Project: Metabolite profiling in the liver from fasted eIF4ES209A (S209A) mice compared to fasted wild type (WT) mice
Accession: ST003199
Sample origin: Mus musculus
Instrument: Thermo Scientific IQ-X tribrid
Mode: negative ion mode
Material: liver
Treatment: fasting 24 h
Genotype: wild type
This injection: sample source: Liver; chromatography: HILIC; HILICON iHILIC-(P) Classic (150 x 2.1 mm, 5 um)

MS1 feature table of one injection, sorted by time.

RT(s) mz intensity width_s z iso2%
173 244.005 2.0e4 12 - -
175 133.013 2.6e4 15 - -
175 82.030 2.6e4 30 - -
176 304.097 1.5e5 18 1 -
176 188.057 7.4e4 11 - -
176 189.004 6.0e4 11 - -
176 435.141 1.6e4 17 - -
176 288.929 1.6e4 8 - -
178 325.108 2.0e5 17 1 4
178 74.025 1.7e5 23 - -
178 160.062 1.5e5 14 1 -
178 161.009 3.5e4 11 - -
178 172.098 2.0e4 24 - -
180 117.056 1.1e5 17 - -
180 160.007 1.6e4 18 - -
181 151.007 2.3e4 11 - -
183 132.018 3.2e4 9 - -
184 243.099 1.1e5 12 - -
184 293.078 7.4e4 11 - -
184 302.136 3.9e4 18 - -
184 155.046 3.3e4 15 - -
184 160.949 1.4e4 36 - -
186 85.029 2.1e5 16 1 -
186 253.086 1.9e5 16 1 -
186 191.020 1.5e5 18 1 -
186 74.991 1.3e5 6 - -
186 117.019 1.0e5 10 - -
186 238.109 1.0e5 13 1 -
186 239.140 9.6e4 13 1 -
186 222.077 8.3e4 9 - -
186 271.155 8.1e4 9 - -
186 200.056 8.0e4 10 - -
186 184.062 7.9e4 10 - -
186 252.088 7.0e4 9 - -
186 100.986 6.8e4 35 - -
186 351.218 6.8e4 15 1 -
186 122.976 6.7e4 19 - -
186 189.034 6.7e4 10 - -
186 173.046 6.0e4 32 - -
186 603.315 5.7e4 21 - -
186 309.171 5.2e4 12 - -
186 171.066 5.1e4 18 - -
186 307.104 5.0e4 9 - -
186 90.010 5.0e4 38 - -
186 78.959 4.8e4 19 - -
186 206.047 4.8e4 10 - -
186 215.056 4.6e4 36 - -
186 377.142 4.6e4 16 - -
186 99.009 4.5e4 33 - -
186 314.136 4.5e4 18 - -
186 111.009 4.5e4 18 - -
186 263.044 4.4e4 6 - -
186 144.030 4.3e4 9 - -
186 187.061 4.3e4 16 - -
186 147.030 4.0e4 29 - -
186 222.044 3.9e4 9 - -
186 455.204 3.8e4 17 - -
186 103.999 3.7e4 30 - -
186 241.072 3.7e4 10 - -
186 139.938 3.6e4 18 - -
186 399.181 3.6e4 9 - -
186 135.030 3.5e4 38 - -
186 303.072 3.5e4 18 - -
186 261.044 3.5e4 9 - -
186 285.134 3.5e4 10 - -
186 395.208 3.4e4 13 - -
186 143.108 3.1e4 15 - -
186 327.181 3.0e4 10 - -
186 487.307 3.0e4 9 - -
186 216.015 2.9e4 18 - -
186 293.176 2.9e4 16 - -
186 173.082 2.9e4 17 - -
186 112.052 2.8e4 16 - -
186 158.082 2.8e4 11 - -
186 246.057 2.7e4 12 - -
186 288.128 2.7e4 14 - -
186 381.203 2.6e4 15 - -
186 175.098 2.6e4 11 - -
186 235.170 2.5e4 15 - -
186 133.066 2.5e4 15 - -
186 386.182 2.4e4 15 - -
186 171.139 2.4e4 16 - -
186 280.236 2.3e4 15 - -
186 292.131 2.3e4 9 - -
186 133.051 2.2e4 15 - -
186 175.025 2.2e4 13 - -
186 265.148 2.2e4 16 - -
186 95.025 2.2e4 39 - -
186 208.986 2.1e4 6 - -
186 342.135 2.1e4 16 - -
186 308.058 2.1e4 10 - -
186 210.075 2.0e4 10 - -
186 239.093 2.0e4 12 - -
186 211.061 2.0e4 18 - -
186 201.077 2.0e4 15 - -
186 244.119 2.0e4 18 - -
186 264.001 2.0e4 6 - -
186 311.169 2.0e4 13 - -
186 226.109 2.0e4 12 - -
186 844.567 1.9e4 15 - -
